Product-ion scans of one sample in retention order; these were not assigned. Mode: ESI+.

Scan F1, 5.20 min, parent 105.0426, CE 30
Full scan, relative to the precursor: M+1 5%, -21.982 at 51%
75.0064 | 923
76.1111 | 995
77.0957 | 999
80.9036 | 976

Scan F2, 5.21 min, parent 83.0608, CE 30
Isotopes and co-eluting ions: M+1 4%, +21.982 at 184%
56.0502 | 33
83.0609 | 999

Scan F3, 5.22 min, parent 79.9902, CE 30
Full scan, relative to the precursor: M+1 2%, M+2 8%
53.0393 | 999

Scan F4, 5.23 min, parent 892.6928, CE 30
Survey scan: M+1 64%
230.2477 | 999

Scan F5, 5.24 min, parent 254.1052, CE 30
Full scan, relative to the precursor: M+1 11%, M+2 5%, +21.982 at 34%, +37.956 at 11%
174.1488 | 999
254.1054 | 465

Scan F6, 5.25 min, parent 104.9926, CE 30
61.0848 | 999
67.0722 | 726
83.9545 | 719
85.8898 | 922

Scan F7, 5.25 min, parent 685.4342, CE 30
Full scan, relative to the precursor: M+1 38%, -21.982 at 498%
670.4100 | 8
685.4349 | 999

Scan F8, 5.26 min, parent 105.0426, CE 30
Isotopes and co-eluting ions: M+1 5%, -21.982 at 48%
69.8893 | 999
86.0261 | 853

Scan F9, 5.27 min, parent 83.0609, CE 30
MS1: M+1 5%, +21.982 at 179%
56.0501 | 32
83.0609 | 999

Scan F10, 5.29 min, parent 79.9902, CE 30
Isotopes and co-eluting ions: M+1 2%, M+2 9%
53.0392 | 999

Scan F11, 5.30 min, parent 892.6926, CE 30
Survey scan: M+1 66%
230.2476 | 999

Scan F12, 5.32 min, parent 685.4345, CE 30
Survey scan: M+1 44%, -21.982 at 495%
685.4347 | 999

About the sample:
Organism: Mus musculus
Instrument: Thermo Q Exactive HF-X Orbitrap
Material: Liver
Treatment: fed (control)
Method: HILIC positive mode
Genotype: wild type
Extract: acetonitrile/methanol/water 4/4/2
Sample: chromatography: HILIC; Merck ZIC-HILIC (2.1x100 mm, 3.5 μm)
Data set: Metabolite analysis of hepatic Pptc7-ko mice under fed or fasting conditions
Accession: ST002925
